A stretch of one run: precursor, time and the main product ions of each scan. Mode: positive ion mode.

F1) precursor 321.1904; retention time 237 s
<mzs>83.088 108.084 126.095 134.101 136.080 150.096 151.099 168.107 169.110 178.091 196.103 233.171 261.167 275.182</mzs>
<intensities>160 840 316 78 722 999 80 695 76 372 221 84 65 98</intensities>

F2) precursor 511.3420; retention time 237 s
<mzs>73.030 80.057 87.047 89.063 102.070 124.084 133.090 134.093 144.081 155.104 166.095 175.102 177.117 221.145</mzs>
<intensities>51 69 98 881 178 148 999 72 189 93 95 44 514 128</intensities>

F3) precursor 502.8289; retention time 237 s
<mzs>73.031 80.057 87.047 89.063 102.070 111.076 124.085 133.090 134.094 144.081 146.098 155.103 177.117 221.144</mzs>
<intensities>61 94 97 928 250 53 193 999 62 68 90 71 417 58</intensities>

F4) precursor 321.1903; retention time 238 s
<mzs>83.088 108.084 109.088 126.095 134.101 136.079 137.082 150.096 151.100 168.107 169.110 178.091 196.104 275.183</mzs>
<intensities>113 722 97 194 69 599 70 999 100 733 79 326 200 98</intensities>

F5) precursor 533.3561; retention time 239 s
<mzs>80.057 87.047 89.063 102.071 124.085 131.074 133.090 134.093 144.081 146.098 155.104 166.095 177.118 221.145</mzs>
<intensities>64 84 771 140 138 61 999 63 181 58 87 100 500 129</intensities>

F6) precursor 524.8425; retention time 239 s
<mzs>73.031 80.058 87.047 89.063 102.071 124.084 131.074 133.090 134.093 144.081 146.098 155.104 177.117 221.146</mzs>
<intensities>59 96 94 741 188 177 50 999 55 76 59 80 411 67</intensities>

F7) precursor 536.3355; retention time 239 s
<mzs>80.057 87.047 89.063 102.071 124.084 131.074 133.090 134.093 144.081 155.104 166.095 177.118 188.110 221.145</mzs>
<intensities>70 86 746 152 128 59 999 84 243 89 130 528 55 148</intensities>

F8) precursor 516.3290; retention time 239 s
<mzs>73.031 80.057 87.046 89.063 102.071 111.076 120.085 124.084 129.107 133.090 134.094 146.098 155.103 177.117</mzs>
<intensities>110 179 127 744 302 37 33 276 42 999 39 69 42 238</intensities>

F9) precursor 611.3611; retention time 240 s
<mzs>180.107 301.164 329.158 343.175 344.183 345.186 468.263 469.266 470.271 486.274 593.349 594.354 595.359 611.361</mzs>
<intensities>35 131 64 167 407 84 999 309 62 35 654 254 44 51</intensities>

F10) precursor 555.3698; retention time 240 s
<mzs>87.047 89.063 102.071 124.085 131.074 133.090 134.093 144.081 146.098 155.104 166.095 177.118 188.109 221.145</mzs>
<intensities>74 638 127 123 51 999 63 207 62 107 121 514 47 144</intensities>

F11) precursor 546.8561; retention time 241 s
<mzs>73.031 80.057 87.047 89.063 102.071 124.085 131.074 133.090 134.094 144.081 146.098 155.104 177.117 221.145</mzs>
<intensities>57 68 98 689 182 168 55 999 69 78 61 104 443 101</intensities>

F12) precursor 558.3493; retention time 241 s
<mzs>87.047 89.063 102.071 124.085 131.074 133.090 134.093 144.081 155.104 166.095 177.117 178.121 188.109 221.145</mzs>
<intensities>69 617 131 113 50 999 78 227 94 131 510 61 57 138</intensities>

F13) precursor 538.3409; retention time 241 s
<mzs>73.031 80.057 87.047 89.063 102.070 124.084 129.106 131.075 133.090 134.093 146.098 155.104 177.117 221.145</mzs>
<intensities>116 137 100 804 307 275 36 41 999 72 118 111 326 54</intensities>

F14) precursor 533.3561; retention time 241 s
<mzs>73.031 80.057 87.047 89.063 102.071 113.063 120.085 124.085 129.106 133.090 136.080 146.097 177.117 221.147</mzs>
<intensities>146 84 159 926 350 69 74 258 113 999 69 100 441 72</intensities>

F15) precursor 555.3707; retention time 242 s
<mzs>80.057 87.047 89.063 102.071 124.085 131.074 133.090 134.094 144.082 146.098 155.104 166.096 177.118 221.145</mzs>
<intensities>56 73 702 117 118 63 999 61 192 54 83 122 506 136</intensities>

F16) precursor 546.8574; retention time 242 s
<mzs>73.031 80.058 87.047 89.063 102.071 124.085 131.074 133.090 134.093 144.082 146.099 155.105 177.117 221.144</mzs>
<intensities>50 126 106 670 180 141 59 999 87 93 79 138 403 88</intensities>

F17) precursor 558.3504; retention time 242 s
<mzs>73.031 80.057 87.047 89.063 102.071 124.085 133.090 134.093 144.082 146.099 155.104 166.096 177.118 221.146</mzs>
<intensities>60 66 68 635 158 158 999 75 161 58 93 105 453 116</intensities>

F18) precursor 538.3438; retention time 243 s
<mzs>73.031 80.057 84.083 87.046 89.062 102.070 110.076 120.086 124.085 129.106 133.091 134.092 155.103 177.118</mzs>
<intensities>192 121 73 128 949 299 119 134 326 140 999 113 173 367</intensities>

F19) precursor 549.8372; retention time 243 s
<mzs>73.032 80.057 87.047 89.063 102.071 124.084 129.107 133.090 134.093 146.098 155.102 166.095 177.118 221.146</mzs>
<intensities>90 131 123 999 266 196 120 965 64 72 72 108 393 71</intensities>

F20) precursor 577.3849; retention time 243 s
<mzs>80.057 87.047 89.063 102.071 124.085 131.075 133.090 134.094 144.082 146.099 155.104 166.095 177.118 221.145</mzs>
<intensities>56 80 677 136 133 59 999 63 210 56 110 105 526 142</intensities>

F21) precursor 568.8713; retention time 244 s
<mzs>80.057 87.047 89.063 102.071 124.085 131.075 133.090 134.094 144.082 146.099 155.104 177.118 178.122 221.145</mzs>
<intensities>70 76 618 161 163 64 999 50 95 70 104 450 46 98</intensities>

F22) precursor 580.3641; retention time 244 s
<mzs>87.047 89.063 102.071 124.085 133.090 134.094 144.081 146.098 155.104 166.095 177.118 178.121 188.109 221.146</mzs>
<intensities>76 638 132 115 999 69 236 62 97 152 507 62 65 148</intensities>

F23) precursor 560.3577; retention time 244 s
<mzs>73.031 80.058 87.047 89.063 102.071 124.085 129.106 133.090 134.093 146.098 155.104 175.101 177.118 178.120</mzs>
<intensities>115 185 108 870 238 257 50 999 50 117 104 62 314 54</intensities>

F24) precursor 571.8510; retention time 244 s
<mzs>80.058 87.048 89.063 102.071 124.085 131.075 133.090 134.094 144.082 146.098 155.103 166.095 177.118 221.146</mzs>
<intensities>95 89 783 177 168 56 999 85 104 56 120 48 411 80</intensities>

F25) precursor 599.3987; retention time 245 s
<mzs>87.047 89.063 102.071 124.085 131.075 133.090 134.094 144.082 146.099 155.104 166.096 177.118 188.109 221.145</mzs>
<intensities>72 587 123 125 54 999 60 196 55 107 131 537 61 157</intensities>

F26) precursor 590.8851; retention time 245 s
<mzs>87.047 89.063 102.071 124.085 133.090 155.104 177.118 221.145 343.177 344.184 345.190 468.264 469.270 470.278</mzs>
<intensities>87 646 159 165 999 110 440 91 568 704 294 390 180 192</intensities>

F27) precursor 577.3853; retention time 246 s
<mzs>73.031 80.058 87.048 89.063 102.070 124.084 129.106 133.090 144.081 146.098 155.103 166.097 177.117 221.146</mzs>
<intensities>91 105 100 793 266 167 62 999 98 86 109 98 381 117</intensities>

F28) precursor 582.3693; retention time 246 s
<mzs>73.031 80.058 87.047 89.063 102.071 117.095 124.085 129.108 133.090 144.081 146.098 155.104 177.118 178.119</mzs>
<intensities>82 124 125 820 318 51 298 68 999 49 86 147 435 55</intensities>

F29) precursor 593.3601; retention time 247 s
<mzs>89.064 133.092 343.181 344.188 345.192 346.194 468.270 469.276 470.281 593.358</mzs>
<intensities>27 34 496 999 218 29 195 170 51 338</intensities>

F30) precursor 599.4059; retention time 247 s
<mzs>89.064 102.072 124.086 133.092 144.084 155.106 166.097 177.120 221.147 345.192 346.196 471.287 596.375 597.381</mzs>
<intensities>675 151 146 999 194 129 139 518 170 135 117 221 357 112</intensities>

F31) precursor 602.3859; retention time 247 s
<mzs>80.058 87.048 89.064 102.072 124.086 131.077 133.092 134.095 144.083 146.100 155.106 166.097 177.120 221.148</mzs>
<intensities>77 111 635 273 203 78 999 75 141 78 107 76 498 86</intensities>

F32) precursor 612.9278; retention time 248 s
<mzs>89.067 133.097 177.126 190.099 202.100 315.193 327.196 345.207 367.192 383.160 470.303 492.284 508.251 595.394</mzs>
<intensities>576 999 437 308 567 305 304 206 270 212 392 946 247 410</intensities>

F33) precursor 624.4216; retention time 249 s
<mzs>89.067 124.090 133.097 144.089 177.127 221.156 344.201 394.001 468.287 478.028 540.047 558.062 593.379 622.078</mzs>
<intensities>169 37 268 41 140 40 34 33 70 46 125 42 61 999</intensities>

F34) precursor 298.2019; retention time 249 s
<mzs>83.093 124.086 126.101 152.083 166.100 178.102 180.116 211.141 212.148 213.154 225.157 271.167 272.172 285.182</mzs>
<intensities>471 205 551 360 811 306 212 358 210 292 260 234 271 999</intensities>

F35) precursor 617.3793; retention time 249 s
<mzs>133.097 148.085 190.099 202.100 315.193 327.193 367.192 470.301 492.286 493.289 508.254 540.049 595.395 617.378</mzs>
<intensities>149 127 215 408 267 247 187 116 736 221 91 98 132 999</intensities>

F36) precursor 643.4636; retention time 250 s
<mzs>87.052 89.068 102.077 124.092 133.098 134.101 144.090 146.107 155.113 166.105 177.128 188.119 199.143 221.158</mzs>
<intensities>83 524 113 129 999 70 171 60 125 131 574 62 70 154</intensities>

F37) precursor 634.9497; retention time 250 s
<mzs>89.068 102.077 124.092 133.098 177.128 221.160 383.162 401.175 470.304 508.259 514.275 595.402 617.386 633.353</mzs>
<intensities>553 145 140 999 409 100 255 138 129 335 114 163 126 187</intensities>

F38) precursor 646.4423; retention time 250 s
<mzs>87.052 89.068 102.077 124.092 131.082 133.098 134.101 144.090 146.107 155.114 166.105 177.128 199.144 221.158</mzs>
<intensities>100 582 102 132 79 999 74 174 72 110 115 493 64 158</intensities>

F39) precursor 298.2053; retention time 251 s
<mzs>83.093 122.107 124.085 126.102 166.101 178.102 180.118 211.141 212.147 213.158 225.157 272.172 285.186 286.187</mzs>
<intensities>589 233 230 515 768 205 156 162 257 205 208 306 999 246</intensities>

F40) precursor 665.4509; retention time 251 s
<mzs>87.048 89.064 102.073 124.087 131.077 133.092 134.096 144.084 155.107 166.098 177.121 188.112 199.135 221.149</mzs>
<intensities>103 623 131 114 61 999 57 204 126 124 601 72 74 177</intensities>

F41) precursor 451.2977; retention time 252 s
<mzs>73.032 80.059 87.049 89.064 102.072 124.087 133.092 134.096 144.084 166.097 177.121 221.150 331.191 437.259</mzs>
<intensities>96 85 75 895 145 184 999 75 286 108 568 119 56 74</intensities>

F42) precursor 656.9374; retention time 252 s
<mzs>87.049 89.064 102.073 124.087 131.076 133.092 134.095 144.084 146.101 155.107 166.097 175.106 177.120 221.150</mzs>
<intensities>103 616 202 159 65 999 96 76 55 146 65 71 421 119</intensities>

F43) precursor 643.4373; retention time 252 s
<mzs>80.057 86.101 89.065 102.072 124.088 129.108 133.093 134.097 144.084 146.101 155.106 166.096 177.122 221.148</mzs>
<intensities>97 97 555 166 174 90 999 73 168 91 145 88 526 108</intensities>

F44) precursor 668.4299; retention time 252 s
<mzs>87.049 89.064 102.073 124.087 131.077 133.092 134.096 144.085 146.101 155.107 166.098 177.121 199.135 221.148</mzs>
<intensities>85 525 109 126 68 999 69 145 90 111 107 538 69 166</intensities>

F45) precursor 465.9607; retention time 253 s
<mzs>73.031 80.057 87.047 89.062 102.070 124.083 133.089 134.093 144.080 146.098 166.094 177.116 221.143 233.074</mzs>
<intensities>73 97 87 754 189 132 999 80 298 73 144 538 94 69</intensities>

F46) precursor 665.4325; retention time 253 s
<mzs>87.046 89.062 102.071 124.083 129.105 133.089 144.080 146.096 155.102 166.093 177.115 188.107 199.128 221.143</mzs>
<intensities>82 643 167 137 92 999 200 88 144 179 624 103 109 164</intensities>

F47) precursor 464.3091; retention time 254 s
<mzs>87.045 89.062 102.070 124.083 133.089 134.093 144.080 146.096 152.063 166.092 177.116 178.118 221.142 393.218</mzs>
<intensities>136 999 141 220 971 68 255 68 71 121 574 69 165 87</intensities>

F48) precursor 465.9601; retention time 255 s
<mzs>73.031 80.056 87.046 89.061 102.070 124.083 133.089 134.092 144.080 146.097 166.094 177.116 221.145 345.149</mzs>
<intensities>187 103 70 807 240 116 999 63 225 86 91 466 96 246</intensities>

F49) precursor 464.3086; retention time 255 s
<mzs>73.030 80.056 87.047 89.061 102.071 110.075 111.076 124.084 133.088 146.098 177.115 304.177 424.668 437.242</mzs>
<intensities>179 128 120 999 261 65 74 131 959 66 335 57 59 55</intensities>

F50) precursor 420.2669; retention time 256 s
<mzs>89.062 91.057 93.072 103.056 119.052 121.067 122.070 133.088 147.083 165.094 166.099 177.116 209.122 403.241</mzs>
<intensities>131 48 101 57 35 999 85 120 70 319 41 37 87 29</intensities>

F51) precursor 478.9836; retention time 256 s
<mzs>73.030 80.056 87.047 89.061 102.070 124.083 131.074 133.088 144.079 155.103 166.095 177.116 221.141 393.217</mzs>
<intensities>164 132 178 840 287 340 73 999 104 62 62 386 89 48</intensities>

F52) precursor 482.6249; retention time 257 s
<mzs>80.057 87.046 89.062 102.069 110.071 120.084 124.084 129.103 133.089 134.091 144.081 146.095 166.094 177.116</mzs>
<intensities>108 174 984 159 96 136 178 96 999 121 152 113 130 350</intensities>

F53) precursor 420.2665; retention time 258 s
<mzs>89.062 91.056 93.072 103.055 119.052 119.087 120.082 121.067 122.071 133.089 147.084 165.095 177.114 209.123</mzs>
<intensities>172 84 123 47 39 32 31 999 79 159 127 232 54 73</intensities>

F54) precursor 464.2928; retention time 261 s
<mzs>89.061 91.055 93.071 103.056 119.050 121.067 122.070 133.088 147.083 165.093 166.098 177.115 209.121 447.266</mzs>
<intensities>182 52 88 49 28 999 97 136 90 309 38 55 79 23</intensities>

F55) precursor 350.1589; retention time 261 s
<mzs>83.087 106.067 126.094 148.078 152.055 153.059 166.089 167.093 180.051 181.054 182.048 198.062 199.063</mzs>
<intensities>57 65 114 69 391 34 810 90 999 101 37 267 20</intensities>

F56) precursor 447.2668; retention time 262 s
<mzs>121.067 122.070 126.094 128.074 133.090 150.094 165.091 168.105 275.179 303.176 428.322 429.326 430.337 431.340</mzs>
<intensities>814 105 189 245 133 153 100 357 204 159 999 225 585 120</intensities>

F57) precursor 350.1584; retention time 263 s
<mzs>83.087 106.067 107.072 126.094 148.077 152.055 153.057 166.089 167.091 180.050 181.050 182.052 198.061 257.130</mzs>
<intensities>69 86 41 107 118 472 43 829 86 999 75 46 251 65</intensities>

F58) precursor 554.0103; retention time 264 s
<mzs>86.098 87.046 89.062 120.083 124.083 129.104 133.087 136.079 144.078 166.092 177.115 204.067 205.069 331.164</mzs>
<intensities>131 103 591 144 132 217 660 163 160 196 340 999 202 178</intensities>

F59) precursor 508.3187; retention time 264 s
<mzs>89.061 91.056 93.072 103.056 121.066 122.070 133.088 147.082 165.093 166.097 177.115 209.120 210.123 491.293</mzs>
<intensities>179 26 96 28 999 82 223 91 452 62 62 132 25 48</intensities>

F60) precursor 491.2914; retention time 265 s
<mzs>89.062 91.056 93.073 103.057 120.082 121.067 122.068 129.104 133.087 147.082 163.076 163.114 165.094 209.122</mzs>
<intensities>194 77 86 60 39 999 67 109 166 52 34 36 236 47</intensities>

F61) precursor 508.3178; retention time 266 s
<mzs>89.061 91.056 93.071 119.050 121.067 122.070 133.088 147.083 149.098 165.093 166.096 177.115 209.120 210.124</mzs>
<intensities>168 27 89 30 999 90 205 92 33 329 61 65 70 27</intensities>

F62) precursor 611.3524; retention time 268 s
<mzs>129.105 133.088 166.090 177.114 180.104 303.174 317.153 319.170 320.175 359.200 360.204 484.287 485.290 609.370</mzs>
<intensities>71 70 76 92 82 102 97 999 193 397 80 700 285 658</intensities>

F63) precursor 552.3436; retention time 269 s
<mzs>89.061 91.055 93.072 103.054 119.050 121.066 122.070 133.087 147.083 165.093 166.096 177.115 209.119 535.317</mzs>
<intensities>194 33 85 36 28 999 93 269 109 441 71 106 109 36</intensities>

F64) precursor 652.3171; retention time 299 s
<mzs>110.069 126.088 129.102 177.114 384.138 402.149 403.155 509.220 510.224 527.233 528.233 529.232 622.028 652.314</mzs>
<intensities>37 31 66 42 140 440 86 60 36 999 338 117 37 33</intensities>

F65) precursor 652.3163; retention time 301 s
<mzs>120.083 129.103 136.076 177.110 342.128 384.141 402.150 509.225 527.230 528.236 529.243 530.238 643.344 652.308</mzs>
<intensities>69 89 54 54 91 133 311 147 999 315 79 63 57 63</intensities>

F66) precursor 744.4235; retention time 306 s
<mzs>87.044 131.070 132.074 133.086 175.097 177.113 219.124 259.208 263.149 629.429 646.451 647.457 651.409 652.415</mzs>
<intensities>129 90 34 50 174 49 152 44 26 45 311 108 999 79</intensities>

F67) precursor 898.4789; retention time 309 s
<mzs>779.521 780.534 783.487 784.489 785.495 786.493 881.458</mzs>
<intensities>30 26 999 436 121 27 24</intensities>

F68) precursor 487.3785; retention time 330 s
<mzs>81.068 85.100 90.056 91.060 95.088 137.134 155.144 156.147 226.183 244.193 245.196 305.114</mzs>
<intensities>23 21 999 28 39 37 177 23 25 811 127 21</intensities>

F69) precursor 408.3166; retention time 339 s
<mzs>145.104 147.119 197.135 199.152 213.169 307.247 309.263 325.258 326.261 335.243 353.253 355.268 371.263 372.267</mzs>
<intensities>157 380 74 107 109 151 137 999 203 162 299 94 585 178</intensities>

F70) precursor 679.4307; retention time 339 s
<mzs>411.257 412.260 413.272 414.275</mzs>
<intensities>999 280 296 74</intensities>

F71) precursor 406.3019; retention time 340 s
<mzs>145.104 147.120 161.136 165.130 199.153 213.167 307.247 325.258 326.261 335.242 353.253 354.258 371.263 372.267</mzs>
<intensities>169 386 76 102 102 104 170 999 245 163 341 97 616 151</intensities>

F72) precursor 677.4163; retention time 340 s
<mzs>309.264 355.269 373.280 391.292 411.257 412.261 413.272 414.275</mzs>
<intensities>22 39 50 32 999 303 193 39</intensities>

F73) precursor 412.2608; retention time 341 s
<mzs>103.056 107.087 119.088 120.090 135.083 145.106 147.121 161.974 289.135 307.148 356.273 395.303 412.263</mzs>
<intensities>30 32 999 75 117 28 39 55 68 42 26 54 794</intensities>

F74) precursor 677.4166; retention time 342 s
<mzs>256.875 309.264 337.258 355.269 356.274 373.280 374.284 391.292 411.258 412.261 413.272 414.275 425.067 593.251</mzs>
<intensities>46 42 34 263 72 228 60 81 999 275 615 113 42 55</intensities>

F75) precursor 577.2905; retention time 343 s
<mzs>142.941 311.132 312.135 313.130</mzs>
<intensities>229 999 140 46</intensities>

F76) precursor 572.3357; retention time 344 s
<mzs>120.959 133.091 142.942 233.197 259.209 289.150 290.152 291.139 311.132 329.147 522.317 522.821 569.336 570.341</mzs>
<intensities>702 23 250 31 29 966 145 38 999 25 48 31 102 26</intensities>

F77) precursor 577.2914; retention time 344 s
<mzs>133.089 142.941 311.132 312.136 313.131</mzs>
<intensities>24 277 999 173 40</intensities>

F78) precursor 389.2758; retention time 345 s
<mzs>136.924 145.105 147.119 154.935 161.135 172.946 199.152 213.170 305.115 323.127 325.258 341.135 353.252 371.266</mzs>
<intensities>999 101 138 329 44 101 72 58 221 135 154 98 40 41</intensities>

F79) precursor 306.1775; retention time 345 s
<mzs>93.072 136.924 138.922 154.936 156.932 172.947 225.156 243.170</mzs>
<intensities>52 999 49 319 36 100 66 80</intensities>

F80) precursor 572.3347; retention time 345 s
<mzs>89.061 120.959 133.088 142.941 147.083 177.116 259.210 289.149 290.152 311.131 437.244 522.321 525.302 569.324</mzs>
<intensities>334 702 314 255 189 212 360 999 123 940 104 85 100 155</intensities>

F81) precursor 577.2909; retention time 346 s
<mzs>89.061 133.089 142.941 147.083 177.115 259.211 311.132 312.135 313.131 329.141</mzs>
<intensities>64 70 219 58 44 85 999 132 37 20</intensities>

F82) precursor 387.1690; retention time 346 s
<mzs>136.924 138.921 147.120 154.935 172.945 190.960 192.883 225.154 243.167 305.114 306.117 323.126 325.258 341.136</mzs>
<intensities>999 79 42 320 68 25 39 28 38 211 27 171 47 111</intensities>

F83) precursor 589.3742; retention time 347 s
<mzs>89.061 120.959 133.089 136.923 142.944 147.084 177.115 259.212 289.150 290.153 305.115 311.132 323.126 544.329</mzs>
<intensities>211 542 178 76 139 86 107 185 999 166 84 918 75 116</intensities>

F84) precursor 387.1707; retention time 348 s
<mzs>136.925 138.921 147.119 154.936 156.933 172.945 192.885 225.160 243.165 305.116 306.116 323.128 324.129 341.136</mzs>
<intensities>999 35 22 298 23 88 28 22 26 280 22 143 24 100</intensities>

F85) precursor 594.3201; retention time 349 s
<mzs>142.942 256.877 291.146 311.132 312.135 313.129 425.066 544.335 544.832</mzs>
<intensities>144 30 20 999 148 48 26 61 41</intensities>

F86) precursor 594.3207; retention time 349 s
<mzs>142.942 256.876 274.886 311.133 312.137 313.132 544.335 544.836</mzs>
<intensities>140 20 22 999 125 44 81 46</intensities>

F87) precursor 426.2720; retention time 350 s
<mzs>136.925 154.936 156.931 172.946 225.157 285.250 305.116 306.120 323.127 324.128 325.128 341.139 359.152</mzs>
<intensities>999 338 26 109 38 25 676 65 429 31 21 326 31</intensities>

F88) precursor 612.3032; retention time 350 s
<mzs>133.089 136.924 154.934 177.116 177.951 195.962 305.116 323.126 341.137 481.277 512.369 525.297 566.346 566.851</mzs>
<intensities>328 304 238 98 286 149 431 501 385 135 119 140 999 428</intensities>

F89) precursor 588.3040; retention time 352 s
<mzs>89.062 120.960 133.090 136.925 177.118 289.151 290.155 305.114 323.128 393.220 425.078 544.330 544.839 558.041</mzs>
<intensities>90 425 98 141 45 999 112 104 107 46 44 127 187 58</intensities>

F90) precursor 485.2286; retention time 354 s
<mzs>290.223 299.265 300.268 405.270 406.274 407.281 437.272</mzs>
<intensities>24 106 23 999 234 29 66</intensities>

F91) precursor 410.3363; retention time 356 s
<mzs>121.104 135.119 147.120 149.135 159.120 211.153 247.173 337.261 338.263 355.272 356.276 357.288 358.287 373.284</mzs>
<intensities>201 151 191 185 164 158 164 764 174 950 235 999 237 187</intensities>

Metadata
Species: Homo sapiens
Acquired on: maXis
Study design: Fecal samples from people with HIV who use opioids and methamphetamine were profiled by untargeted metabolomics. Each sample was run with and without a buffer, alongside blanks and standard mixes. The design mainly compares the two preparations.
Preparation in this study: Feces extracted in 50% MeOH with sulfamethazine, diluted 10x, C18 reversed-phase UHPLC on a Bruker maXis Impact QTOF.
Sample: clinical group: HIV infection with opioid and methamphetamine addiction; material: feces; method: C18 RP-UHPLC, Bruker maXis Impact; extract: 50% methanol; treatment: with buffer
Data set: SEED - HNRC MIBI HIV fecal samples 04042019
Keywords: CMI, SEED, HIV, fecal, Human
